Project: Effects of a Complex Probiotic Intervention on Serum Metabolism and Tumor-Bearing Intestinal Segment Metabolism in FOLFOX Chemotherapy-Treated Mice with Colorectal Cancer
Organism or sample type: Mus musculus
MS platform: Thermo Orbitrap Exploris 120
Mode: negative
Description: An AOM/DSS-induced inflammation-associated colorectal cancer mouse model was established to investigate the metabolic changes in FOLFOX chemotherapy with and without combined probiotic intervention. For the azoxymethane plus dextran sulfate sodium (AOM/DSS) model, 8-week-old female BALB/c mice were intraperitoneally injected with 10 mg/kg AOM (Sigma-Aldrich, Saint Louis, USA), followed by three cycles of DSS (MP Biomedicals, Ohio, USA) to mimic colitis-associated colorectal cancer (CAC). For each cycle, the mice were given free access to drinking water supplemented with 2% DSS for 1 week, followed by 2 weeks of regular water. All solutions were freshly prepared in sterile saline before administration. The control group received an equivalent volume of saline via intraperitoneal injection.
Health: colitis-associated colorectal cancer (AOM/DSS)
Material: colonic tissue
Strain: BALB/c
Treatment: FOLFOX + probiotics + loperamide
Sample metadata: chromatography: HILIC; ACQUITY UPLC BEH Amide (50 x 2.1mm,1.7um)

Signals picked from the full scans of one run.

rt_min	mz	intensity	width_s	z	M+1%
3.14	494.833	2.0e5	9	-	-
3.14	117.954	2.0e5	12	-	-
3.14	181.014	1.9e5	12	-	-
3.14	396.856	1.6e5	9	-	-
3.14	201.113	1.3e5	2	-	-
3.14	396.837	1.2e5	9	-	-
3.14	592.788	1.1e5	7	-	-
3.15	171.066	4.5e5	4	-	-
3.15	304.114	3.1e5	3	-	-
3.15	238.858	3.0e5	10	-	-
3.15	591.807	2.8e5	10	-	-
3.16	167.021	9.2e5	3	-	-
3.16	175.072	3.9e5	3	-	-
3.16	296.882	3.2e5	11	-	-
3.16	103.003	3.0e5	13	-	-
3.17	161.944	2.1e5	12	-	-
3.17	215.103	1.7e5	3	-	-
3.19	292.060	4.6e5	6	1	9
3.19	451.820	1.5e5	10	-	-
3.19	390.037	1.2e5	6	-	-
3.19	350.108	1.1e5	4	-	-
3.20	227.067	8.1e5	7	1	9
3.20	395.853	3.3e5	10	-	-
3.20	493.830	2.9e5	10	-	-
3.20	670.835	1.8e5	17	-	-
3.20	362.999	1.4e5	7	-	-
3.21	353.843	2.9e5	9	-	-
3.21	292.007	1.5e5	3	-	-
3.21	297.876	1.5e5	11	-	-
3.21	530.847	1.4e5	10	-	-
3.21	337.811	1.2e5	9	-	-
3.22	205.082	1.2e6	3	-	-
3.22	515.101	5.6e5	3	1	20
3.22	572.858	2.8e5	10	1	13
3.22	432.871	2.6e5	9	-	-
3.22	592.932	1.6e5	17	1	28
3.23	185.093	6.2e5	4	-	-
3.23	474.882	4.0e5	8	1	9
3.23	163.024	3.1e5	8	-	-
3.24	193.985	9.6e5	3	-	-
3.24	376.905	5.9e5	8	1	9
3.24	334.894	4.2e5	8	-	-
3.24	236.918	2.7e5	8	-	-
3.24	318.863	2.4e5	7	-	-
3.24	490.913	2.1e5	8	-	-
3.24	392.936	2.0e5	8	-	-
3.24	246.013	1.7e5	4	-	-
3.24	416.840	1.7e5	8	-	-
3.24	379.879	1.6e5	6	-	-
3.24	264.040	1.5e5	4	-	-
3.24	220.886	1.3e5	8	-	-
3.24	136.964	1.3e5	3	-	-
3.24	202.083	1.2e5	3	-	-
3.24	477.856	1.2e5	6	-	-
3.24	243.038	1.2e5	4	-	-
3.26	162.939	1.2e6	8	-	-
3.26	278.928	6.1e5	8	-	-
3.26	294.028	2.8e5	4	-	-
3.26	478.982	1.6e5	5	-	-
3.26	294.959	1.4e5	8	-	-
3.26	458.908	1.3e5	5	-	-
3.26	337.869	1.2e5	6	-	-
3.26	86.024	1.1e5	4	-	-
3.27	145.061	1.3e6	5	1	5
3.27	128.035	7.9e5	4	1	5
3.27	199.035	6.3e5	4	-	-
3.28	192.989	1.1e6	2	-	-
3.28	306.039	5.8e5	3	-	-
3.28	415.230	3.8e5	3	-	-
3.28	321.082	3.5e5	2	-	-
3.28	290.087	2.9e5	2	-	-
3.28	302.072	2.1e5	3	-	-
3.28	230.039	1.7e5	3	-	-
3.28	330.039	1.5e5	5	-	-
3.28	209.045	1.4e5	18	-	-
3.28	183.015	1.1e5	7	-	-
3.28	151.026	1.1e5	11	-	-
3.29	190.015	1.3e6	3	-	-
3.29	262.954	8.2e5	3	-	-
3.29	130.050	7.2e5	3	-	-
3.29	305.044	5.6e5	3	-	-
3.29	216.098	5.4e5	3	-	-
3.29	360.931	4.4e5	3	-	-
3.29	278.985	2.3e5	3	-	-
3.29	318.921	2.3e5	3	-	-
3.29	220.944	2.3e5	3	-	-
3.29	376.962	1.9e5	3	-	-
3.29	238.993	1.4e5	16	-	-
3.29	241.046	1.2e5	18	-	-
3.30	590.965	7.3e5	2	-	-
3.30	508.963	7.2e5	2	-	-
3.30	344.957	6.3e5	3	-	-
3.30	426.960	6.2e5	2	-	-
3.30	360.988	4.6e5	3	-	-
3.30	161.056	4.4e5	4	-	-
3.30	442.991	4.4e5	2	-	-
3.30	402.998	3.2e5	6	-	-
3.30	485.001	3.1e5	4	-	-
3.30	524.994	2.6e5	3	-	-
3.30	532.926	2.3e5	3	-	-
